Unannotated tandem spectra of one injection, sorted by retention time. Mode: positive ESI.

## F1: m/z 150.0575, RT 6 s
89.0457 <9> 105.0270 <47> 122.0101 <14> 130.9597 <10> 131.9995 <9> 140.0298 <12> 150.0605 <100>

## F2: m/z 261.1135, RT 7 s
121.0468 <62> 154.9262 <46> 157.0146 <59> 186.9450 <73> 200.0539 <97> 216.9326 <65> 259.1310 <100>

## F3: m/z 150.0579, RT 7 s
78.9906 <12> 84.9574 <20> 105.0296 <60> 109.0592 <18> 128.0152 <14> 144.9572 <15> 150.0601 <100>

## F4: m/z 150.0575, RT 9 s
105.0297 <81> 122.0126 <11> 132.0017 <25> 150.0589 <100>

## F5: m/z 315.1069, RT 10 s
105.0308 <11> 149.0562 <100> 150.0597 <10>

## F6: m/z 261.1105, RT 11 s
112.9892 <7> 201.9935 <10> 202.9966 <7> 225.9967 <11> 227.1647 <6> 247.1018 <11> 261.1117 <100>

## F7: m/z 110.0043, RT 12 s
82.0068 <58> 83.0103 <7> 86.9873 <86> 87.9932 <7> 96.9845 <20> 100.0198 <100> 101.0196 <14> 103.0250 <3> 104.9988 <50> 105.9980 <5> 110.0044 <91>

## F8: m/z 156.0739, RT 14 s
93.0373 <2> 95.0563 <2> 98.9711 <2> 104.9940 <2> 105.0224 <2> 110.0400 <2> 110.0670 <65> 111.0643 <2> 112.0830 <4> 117.0174 <1> 118.0314 <2> 119.0145 <1> 120.0217 <5> 126.0195 <3> 127.0343 <2> 128.0151 <9> 130.9987 <4> 135.0309 <3> 145.0085 <1> 146.0285 <3> 147.0278 <5> 156.0748 <100>

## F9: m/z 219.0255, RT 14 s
114.0192 <11> 128.9968 <19> 130.9982 <6> 131.0153 <8> 131.0532 <6> 150.0082 <6> 157.0950 <8> 159.0485 <7> 160.0113 <9> 161.0284 <11> 167.0227 <10> 168.0199 <6> 177.0057 <33> 178.0212 <11> 179.0360 <9> 190.0518 <17> 191.0352 <13> 191.9814 <7> 195.0236 <16> 201.0961 <10> 209.0501 <11> 219.0253 <100>

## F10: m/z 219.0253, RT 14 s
85.0222 <14> 99.0531 <11> 105.0231 <8> 115.0374 <9> 130.0835 <12> 130.9983 <11> 133.0302 <10> 147.0108 <12> 151.0517 <9> 156.0298 <16> 156.0603 <11> 157.0991 <10> 159.0519 <10> 161.0263 <25> 174.0696 <9> 176.0380 <9> 177.0098 <12> 190.0430 <12> 193.0428 <9> 195.0148 <14> 201.0839 <10> 219.0260 <100>

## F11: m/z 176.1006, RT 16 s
113.0673 <14> 114.0504 <4> 115.0827 <5> 116.0666 <7> 118.0454 <2> 130.0961 <4> 158.0886 <5> 159.0736 <100> 160.0760 <4> 176.1001 <38>

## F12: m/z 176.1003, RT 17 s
100.9846 <2> 113.0673 <15> 114.0502 <5> 115.0813 <7> 116.0677 <6> 128.0726 <3> 130.0798 <7> 158.0819 <2> 159.0182 <2> 159.0739 <100> 176.0991 <31>

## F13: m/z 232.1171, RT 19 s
89.9342 <27> 97.0237 <29> 110.0916 <35> 128.0601 <35> 130.0439 <45> 137.0200 <39> 139.0483 <31> 139.0723 <27> 143.0816 <32> 153.0493 <37> 158.9938 <28> 161.9780 <31> 162.9707 <43> 163.0091 <35> 169.1112 <29> 176.0402 <33> 177.0035 <27> 189.0305 <35> 200.0647 <32> 213.0377 <33> 214.1069 <100> 219.0200 <31>

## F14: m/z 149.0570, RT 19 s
84.0190 <2> 84.0413 <5> 85.0223 <2> 88.0357 <2> 102.0521 <3> 105.0306 <4> 106.0325 <2> 106.0513 <3> 114.0866 <1> 119.0146 <3> 119.9777 <2> 130.0453 <15> 131.0427 <1> 132.0964 <2> 149.0570 <100>

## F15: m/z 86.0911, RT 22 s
86.0544 <23> 86.0909 <100> 86.1989 <6> 86.4321 <5>

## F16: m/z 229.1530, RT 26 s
105.0309 <3> 116.0780 <2> 125.0175 <1> 132.0934 <2> 142.0473 <1> 142.0844 <3> 144.0676 <1> 149.0570 <5> 157.9845 <1> 161.0753 <2> 163.9416 <2> 166.0486 <4> 167.0287 <2> 170.0572 <2> 171.0373 <1> 180.0244 <2> 182.9955 <1> 183.9939 <1> 184.0581 <10> 185.0673 <1> 212.1618 <2> 229.1541 <100>

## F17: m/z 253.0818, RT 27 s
101.0560 <6> 136.0692 <6> 138.1000 <6> 139.0468 <12> 142.9426 <7> 143.0296 <7> 151.0360 <6> 165.0456 <6> 165.0589 <9> 173.0278 <6> 193.0547 <7> 200.0605 <8> 209.0460 <7> 213.0731 <8> 215.0823 <6> 217.0778 <9> 218.9933 <7> 234.0519 <7> 235.0699 <72> 236.0583 <15> 237.0839 <8> 253.0814 <100>

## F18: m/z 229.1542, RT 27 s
112.0694 <2> 116.0574 <2> 126.0893 <1> 138.0545 <3> 142.0815 <3> 143.0901 <2> 150.0604 <2> 155.9622 <1> 166.0399 <2> 166.0683 <3> 167.9513 <1> 169.0541 <2> 184.0578 <15> 184.1317 <2> 189.0382 <2> 191.0453 <2> 205.0047 <2> 211.0999 <2> 215.1063 <2> 218.9746 <2> 227.2051 <2> 229.1533 <100>

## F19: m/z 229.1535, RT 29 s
97.0605 <1> 98.9775 <1> 124.0813 <2> 142.0832 <3> 149.0598 <4> 159.0504 <1> 166.1042 <1> 169.0360 <1> 170.0562 <1> 170.0831 <2> 172.0111 <1> 172.9857 <1> 176.9752 <1> 181.0302 <2> 182.0977 <1> 184.0592 <16> 191.0597 <2> 192.0662 <2> 211.0389 <2> 211.0985 <1> 226.8699 <1> 229.1541 <100>

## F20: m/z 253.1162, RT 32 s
89.0550 <8> 110.9675 <6> 116.9585 <7> 121.0350 <8> 127.0027 <7> 136.0723 <11> 138.0201 <8> 139.0348 <26> 148.0704 <10> 155.0002 <8> 155.0290 <9> 158.0572 <10> 167.1226 <7> 177.0440 <9> 182.0821 <12> 208.0965 <11> 209.0492 <8> 217.0581 <10> 235.0425 <8> 235.0687 <100> 236.0724 <11> 237.0750 <7>

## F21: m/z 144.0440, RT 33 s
81.0329 <9> 83.0777 <9> 84.9510 <7> 85.0587 <5> 98.0564 <25> 99.0407 <28> 105.0112 <6> 107.0807 <5> 114.0438 <5> 126.0377 <8> 127.0344 <18> 127.0772 <6> 130.0172 <9> 132.0254 <6> 137.0366 <9> 144.0427 <100>

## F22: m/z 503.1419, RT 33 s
169.1270 <12> 170.9735 <7> 187.0577 <8> 211.1714 <7> 229.9811 <7> 233.0127 <7> 240.0901 <7> 258.9695 <13> 259.0859 <7> 271.0488 <9> 290.0634 <14> 298.0636 <11> 325.0856 <16> 341.0848 <14> 342.0873 <9> 360.0624 <16> 375.2796 <9> 388.1318 <7> 420.1229 <8> 481.0267 <7> 501.1939 <7> 503.1355 <100>

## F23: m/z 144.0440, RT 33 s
81.0241 <9> 84.9540 <7> 99.0390 <14> 125.0935 <6> 126.0487 <8> 127.0338 <7> 132.0205 <9> 141.0673 <9> 144.0453 <100>

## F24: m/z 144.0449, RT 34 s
84.9543 <4> 98.0577 <8> 99.0380 <12> 109.0349 <8> 109.0605 <6> 115.0727 <7> 125.0599 <17> 126.0620 <6> 127.0358 <8> 144.0445 <100>

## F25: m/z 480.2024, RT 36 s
120.0556 <3> 120.0758 <23> 149.0556 <4> 163.0307 <3> 166.0834 <100> 167.0886 <12> 211.0631 <3> 212.0835 <3> 250.0807 <3> 284.0597 <3> 288.9329 <3> 290.1193 <4> 293.0237 <4> 317.0941 <3> 320.9971 <3> 326.0753 <4> 333.1609 <4> 334.0949 <4> 335.0627 <3> 337.1112 <9> 338.1387 <4> 390.9956 <3>

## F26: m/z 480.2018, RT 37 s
120.0474 <3> 120.0771 <38> 121.0795 <4> 142.9363 <3> 149.0674 <4> 166.0825 <100> 167.0877 <17> 168.0977 <3> 245.0568 <3> 257.0070 <3> 261.1013 <3> 277.0612 <4> 301.9516 <4> 304.8955 <4> 313.1658 <4> 334.0685 <3> 334.9922 <3> 337.0843 <4> 342.0666 <4> 350.0739 <3> 361.0767 <3> 443.1538 <4>

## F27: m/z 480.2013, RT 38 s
84.0361 <3> 120.0773 <25> 149.0543 <4> 152.0267 <3> 166.0847 <100> 167.0848 <21> 188.0518 <3> 202.9900 <3> 215.0228 <3> 221.0288 <4> 244.0552 <3> 245.0844 <3> 254.9585 <3> 303.1248 <3> 325.0778 <4> 328.4066 <3> 337.1031 <7> 338.1089 <3> 352.1682 <3> 364.1074 <3> 388.4496 <3> 433.0443 <3>

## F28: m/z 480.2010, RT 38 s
120.0754 <14> 121.0818 <3> 149.0580 <3> 166.0836 <100> 167.0877 <19> 241.1018 <2> 250.0928 <2> 261.0577 <2> 295.2274 <2> 336.0636 <2> 337.1087 <11> 338.1089 <5> 404.0026 <2>

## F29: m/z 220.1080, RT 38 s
82.0595 <6> 83.0569 <5> 94.0588 <6> 95.0507 <7> 99.0379 <9> 132.0780 <9> 140.0309 <7> 141.0476 <7> 161.0948 <8> 162.0209 <5> 173.1252 <8> 174.1294 <5> 175.0772 <4> 176.1148 <100> 177.1144 <8> 186.0747 <4> 196.0460 <5> 196.9914 <5> 202.0569 <4> 208.9965 <5> 220.1108 <24>

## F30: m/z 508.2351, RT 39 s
120.0775 <19> 141.0553 <9> 148.0668 <8> 149.0367 <6> 166.0851 <100> 167.0865 <20> 185.1043 <6> 192.0419 <6> 267.1091 <7> 286.0275 <6> 295.0212 <6> 309.0614 <6> 336.9388 <6> 337.1010 <31> 338.1056 <16> 395.0669 <8> 430.0657 <7> 444.6794 <7> 451.0406 <7> 486.9081 <7> 492.8807 <6> 505.1702 <8>

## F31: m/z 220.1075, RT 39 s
84.0817 <6> 95.0549 <6> 105.0275 <13> 118.9270 <6> 132.0886 <6> 134.0365 <7> 148.0670 <6> 155.9920 <7> 158.0828 <6> 159.0094 <6> 159.1056 <8> 169.0463 <6> 172.9283 <6> 175.0804 <12> 176.1133 <100> 177.1162 <24> 189.0302 <8> 192.9854 <6> 201.1211 <6> 202.1302 <6> 203.0200 <8> 220.1066 <36>

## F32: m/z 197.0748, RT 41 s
81.0522 <5> 97.0277 <10> 109.0624 <5> 110.0584 <6> 113.0196 <5> 117.0897 <8> 125.0521 <4> 133.1003 <8> 153.0873 <7> 154.0805 <10> 164.0776 <4> 170.0791 <8> 171.0796 <4> 175.9729 <6> 179.0695 <5> 180.0967 <8> 197.0764 <100>

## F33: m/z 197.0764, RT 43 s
116.0650 <6> 147.0381 <6> 151.0332 <4> 154.9406 <7> 154.9651 <6> 165.0553 <5> 172.9352 <4> 174.0171 <11> 178.0851 <15> 179.0759 <8> 192.0224 <6> 197.0788 <100>

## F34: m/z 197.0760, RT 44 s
95.0784 <5> 105.0293 <5> 118.9167 <6> 122.0278 <6> 137.0243 <6> 137.0579 <10> 139.0491 <5> 151.0373 <8> 155.1019 <4> 164.9994 <4> 166.1092 <7> 167.0716 <5> 168.0690 <4> 170.0765 <5> 173.0065 <4> 174.9661 <3> 181.0875 <5> 185.0655 <5> 185.0891 <6> 186.0306 <8> 191.0201 <3> 197.0784 <100>

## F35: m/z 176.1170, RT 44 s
87.0374 <6> 111.0783 <8> 129.0901 <9> 130.0037 <7> 135.0602 <7> 139.0751 <13> 149.0069 <6> 156.0213 <7> 157.0841 <36> 158.0795 <6> 158.9566 <6> 159.0976 <7> 176.1148 <100>

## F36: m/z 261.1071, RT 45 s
84.0387 <19> 86.0923 <20> 116.0299 <9> 132.0630 <8> 142.0473 <6> 160.0581 <7> 164.9801 <7> 172.0974 <6> 195.9502 <6> 197.0160 <11> 197.1151 <9> 200.0603 <12> 200.9758 <7> 209.0079 <8> 216.1209 <39> 218.9923 <5> 235.0365 <6> 243.1300 <12> 261.1097 <100>

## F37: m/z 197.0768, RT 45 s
113.9364 <7> 115.0857 <5> 137.0564 <9> 146.0560 <5> 151.0332 <7> 154.9590 <5> 165.0620 <8> 179.0611 <12> 179.1031 <9> 181.0855 <5> 190.9580 <7> 192.0668 <5> 197.0772 <100>

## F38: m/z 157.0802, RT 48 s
83.0802 <3> 87.0394 <3> 97.0249 <3> 97.0543 <6> 99.0380 <14> 106.9882 <2> 111.0777 <6> 112.0714 <6> 113.9633 <3> 115.9607 <3> 116.9560 <4> 124.9996 <14> 128.9868 <5> 138.0217 <3> 142.9508 <3> 154.8839 <2> 157.0812 <100>

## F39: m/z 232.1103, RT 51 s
94.0587 <49> 101.0521 <36> 105.0263 <35> 111.0921 <45> 165.0027 <35> 173.0784 <53> 185.0480 <53> 186.1416 <33> 188.0827 <33> 188.1118 <40> 189.9932 <45> 209.9430 <29> 213.0766 <100> 218.0651 <42> 221.0775 <55>

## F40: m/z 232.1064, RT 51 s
94.0597 <28> 99.0343 <16> 116.9811 <27> 125.0511 <29> 139.0318 <22> 142.0465 <22> 142.1214 <19> 151.0067 <22> 155.0529 <18> 158.9817 <37> 163.0273 <20> 167.0730 <18> 185.0678 <29> 188.1149 <84> 205.0355 <22> 209.0635 <30> 210.1178 <28> 213.1392 <25> 214.0612 <20> 215.0159 <18> 230.1600 <15> 232.1043 <100>

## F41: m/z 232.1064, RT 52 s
94.0448 <22> 99.0380 <16> 105.0263 <34> 111.0754 <17> 132.0277 <19> 155.0264 <14> 186.1456 <12> 188.1150 <100> 195.1006 <22> 199.0440 <21> 205.0399 <16> 207.0149 <13> 213.0743 <15> 214.1265 <20> 215.0247 <17>

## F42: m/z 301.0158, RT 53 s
97.1027 <4> 107.0676 <5> 125.0926 <6> 145.0691 <4> 149.0075 <4> 157.0789 <12> 167.0446 <5> 169.0483 <10> 172.0955 <4> 181.0422 <4> 185.0798 <14> 186.0890 <21> 193.0527 <4> 204.0372 <4> 207.0735 <8> 221.0579 <100> 222.0614 <11> 223.0559 <36> 281.1242 <6> 299.1518 <4> 299.1811 <8> 301.0161 <16>

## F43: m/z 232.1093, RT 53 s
123.0364 <30> 128.9604 <44> 139.1190 <38> 161.9943 <34> 165.0502 <50> 167.0807 <31> 188.0871 <25> 188.1155 <100> 189.1434 <28> 195.0388 <38> 200.9965 <45> 203.0589 <25> 206.1246 <36> 209.0633 <41> 211.0136 <33> 219.0487 <67> 224.9986 <30>

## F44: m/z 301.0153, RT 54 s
127.0382 <2> 151.0366 <2> 157.0831 <4> 160.0790 <3> 165.0332 <4> 181.0503 <4> 185.0794 <6> 186.0875 <21> 190.0446 <3> 205.0447 <3> 220.0662 <2> 221.0578 <100> 222.0581 <9> 222.0817 <3> 223.0555 <21> 235.0645 <2> 239.1025 <2> 247.0083 <3> 282.1250 <3> 299.1341 <3> 299.1778 <4> 301.0150 <15>

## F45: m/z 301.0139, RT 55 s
128.0726 <3> 148.0337 <4> 157.0822 <3> 170.1179 <3> 177.0225 <3> 185.0788 <5> 186.0892 <16> 187.0940 <3> 200.0625 <3> 203.9785 <3> 204.0306 <5> 213.0785 <3> 221.0575 <100> 222.0614 <10> 223.0548 <28> 229.0829 <3> 237.0664 <3> 253.1302 <3> 256.0675 <3> 266.0657 <3> 267.0544 <3> 281.1228 <5>

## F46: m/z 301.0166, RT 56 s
129.0504 <3> 146.1004 <3> 156.0690 <5> 157.0778 <4> 167.0846 <3> 185.0807 <18> 186.0861 <20> 187.0289 <6> 193.0408 <3> 205.0371 <3> 221.0565 <100> 222.0613 <27> 223.0592 <28> 235.0653 <5> 237.1124 <3> 253.1037 <3> 260.1533 <4> 263.1266 <3> 267.0534 <4> 282.1121 <3> 299.1738 <6> 301.0177 <17>

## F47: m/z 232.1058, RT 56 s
111.0365 <29> 118.0470 <28> 125.9707 <33> 129.0505 <26> 132.0240 <30> 134.0098 <69> 134.9947 <24> 153.1011 <28> 162.9716 <40> 175.0434 <20> 188.1170 <100> 189.1180 <19> 197.0624 <19> 203.2601 <33> 204.0122 <22> 205.0405 <26> 210.9749 <19> 215.0870 <18> 223.0688 <34> 225.0221 <18> 232.1054 <81>

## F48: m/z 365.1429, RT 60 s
177.0419 <20> 183.0625 <18> 205.0384 <20> 207.0537 <26> 217.1181 <22> 219.0607 <27> 220.0936 <30> 221.0751 <19> 224.1356 <17> 229.0769 <38> 233.0417 <16> 233.0755 <100> 260.0781 <26> 271.0284 <31> 279.1351 <17> 284.9984 <18> 288.0114 <20> 304.0226 <17> 317.0516 <21> 318.1269 <23> 347.1210 <18> 348.1681 <20>

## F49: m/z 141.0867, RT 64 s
81.0642 <11> 96.0840 <6> 97.0604 <96> 97.0961 <6> 98.0743 <8> 99.0669 <5> 99.0826 <16> 100.0722 <5> 104.0239 <8> 113.0981 <10> 115.0704 <8> 123.0437 <13> 123.0780 <35> 125.0339 <9> 126.0409 <10> 130.9607 <5> 131.9703 <5> 141.0882 <100>

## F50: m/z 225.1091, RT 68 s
147.0425 <10> 155.0656 <8> 159.0468 <10> 164.0503 <14> 165.0513 <8> 166.0577 <17> 167.0675 <10> 172.9603 <12> 177.9784 <9> 189.1287 <14> 197.0700 <8> 200.0952 <10> 200.9543 <13> 204.0603 <9> 206.0784 <45> 206.1209 <8> 207.0698 <8> 207.1127 <9> 209.1465 <17> 210.1477 <11> 221.0350 <8> 225.1096 <100>

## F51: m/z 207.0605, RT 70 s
105.0307 <7> 123.0143 <6> 135.9380 <6> 145.0984 <5> 161.0559 <6> 162.0839 <9> 166.0809 <7> 166.9530 <5> 174.9571 <4> 178.0428 <10> 181.0579 <7> 182.9892 <4> 189.1057 <9> 189.1270 <4> 197.0092 <7> 198.0738 <6> 200.9748 <6> 205.1008 <7> 207.0614 <100>

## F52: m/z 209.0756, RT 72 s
105.0293 <11> 123.0396 <5> 125.0632 <5> 135.1182 <6> 136.1154 <10> 149.0561 <42> 155.0680 <7> 163.0150 <6> 163.0855 <5> 173.0693 <4> 175.0967 <4> 190.1209 <8> 191.0730 <5> 191.1820 <4> 209.0768 <100>

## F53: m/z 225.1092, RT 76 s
101.9399 <9> 113.0751 <6> 121.0747 <6> 127.0920 <8> 136.9300 <6> 141.9549 <6> 145.9237 <6> 147.0382 <8> 152.9588 <8> 157.9859 <5> 168.0344 <5> 175.0075 <6> 179.0569 <5> 180.0613 <5> 180.1317 <6> 182.9892 <6> 203.0306 <12> 206.0752 <11> 206.1069 <6> 209.0404 <7> 221.0537 <6> 225.1082 <100>

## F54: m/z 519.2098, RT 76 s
145.0802 <8> 146.0698 <10> 167.1241 <8> 188.0670 <100> 199.9719 <10> 205.0938 <94> 206.0980 <17> 233.0669 <8> 243.0837 <7> 245.0475 <7> 267.1156 <7> 309.1617 <7> 337.1051 <57> 357.0352 <9> 371.0255 <6> 393.4306 <7> 401.9367 <8> 410.6503 <7> 421.0761 <7> 452.0952 <7> 497.6946 <8> 517.2090 <8>

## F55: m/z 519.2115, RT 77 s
146.0586 <6> 188.0692 <59> 189.0705 <16> 205.0939 <100> 206.0981 <5> 231.1287 <5> 283.1537 <5> 318.0959 <6> 337.1058 <71> 338.1089 <23> 346.9824 <6> 361.0818 <7> 365.0508 <5> 365.1198 <7> 365.1610 <7> 370.0905 <5> 439.4297 <7> 471.9117 <6> 480.2939 <5> 499.0431 <5> 517.1852 <5> 517.2709 <5>

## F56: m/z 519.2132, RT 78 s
119.0686 <7> 147.0664 <9> 149.0464 <7> 159.0920 <7> 188.0303 <11> 188.0691 <90> 189.0670 <7> 189.9169 <7> 204.7873 <7> 205.0944 <59> 206.0987 <13> 207.0723 <7> 209.0836 <6> 218.0010 <7> 233.0730 <7> 238.0668 <9> 337.1009 <100> 338.0935 <9> 338.1387 <8> 359.0482 <7> 386.1528 <7> 426.1809 <9>

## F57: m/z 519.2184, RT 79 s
132.0776 <6> 144.9192 <8> 146.0521 <5> 188.0679 <100> 189.0743 <18> 205.0952 <79> 212.0180 <5> 216.0057 <6> 225.1073 <4> 250.0986 <4> 261.0422 <5> 303.2126 <6> 305.1347 <5> 318.8567 <5> 337.1082 <44> 338.0995 <7> 353.0232 <5> 395.9655 <7> 404.0363 <5> 423.0974 <5> 440.0297 <9> 456.9171 <5>

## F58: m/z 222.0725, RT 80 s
105.0307 <15> 120.0775 <17> 149.0109 <25> 157.0839 <24> 161.0545 <15> 177.0972 <21> 185.0770 <39> 186.0875 <100> 187.0946 <27> 198.9556 <20> 200.9460 <20> 204.0601 <21> 207.0276 <23> 208.0510 <15>

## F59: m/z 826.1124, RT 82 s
188.0673 <17> 189.0691 <4> 205.0944 <37> 206.1002 <5> 209.0821 <4> 333.9493 <4> 399.0626 <4> 429.7434 <5> 441.1466 <3> 454.8432 <4> 459.0375 <4> 469.3047 <4> 476.9911 <4> 479.1531 <6> 525.1238 <5> 528.4642 <4> 540.0071 <8> 585.6644 <6> 621.9311 <4> 622.0287 <100> 623.0378 <14> 624.0308 <6>

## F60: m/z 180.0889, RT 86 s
86.0904 <4> 141.9626 <7> 144.0955 <8> 158.0591 <5> 159.0277 <4> 159.0905 <10> 161.0924 <4> 162.0769 <23> 170.0628 <4> 171.0832 <100> 175.0324 <6> 180.0887 <88>

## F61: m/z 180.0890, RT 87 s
79.0508 <3> 83.0820 <2> 105.0290 <4> 107.0807 <4> 118.0357 <2> 123.0101 <2> 143.0991 <8> 144.0588 <7> 151.0658 <3> 155.0358 <3> 161.9182 <2> 162.0774 <10> 164.0621 <2> 166.1908 <3> 169.0766 <3> 169.9793 <2> 171.0844 <100> 171.2042 <3> 178.0557 <2> 180.0891 <90>

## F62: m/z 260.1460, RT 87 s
121.0721 <6> 130.0390 <7> 132.0787 <7> 132.1003 <13> 143.1036 <37> 144.0579 <6> 171.0848 <74> 172.0743 <6> 173.0514 <7> 179.0840 <11> 180.0889 <100> 181.0918 <7> 198.1111 <6> 199.0645 <16> 212.0100 <10> 215.0535 <7> 217.0739 <29> 219.9993 <7> 235.0811 <10> 242.1515 <7> 244.1225 <8> 248.9767 <7>

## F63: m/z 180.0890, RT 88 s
125.0903 <15> 127.0490 <6> 134.0483 <5> 136.0786 <7> 143.1022 <6> 158.0555 <6> 159.0775 <4> 162.0799 <5> 162.2120 <6> 166.0736 <5> 167.0768 <3> 171.0834 <100> 172.0892 <4> 173.0421 <5> 175.0968 <5> 176.0660 <4> 180.0895 <85>

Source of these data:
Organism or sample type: Homo sapiens
Mass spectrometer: maXis
Clinical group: healthy
Material: skin
Dataset: DrugMetabolism
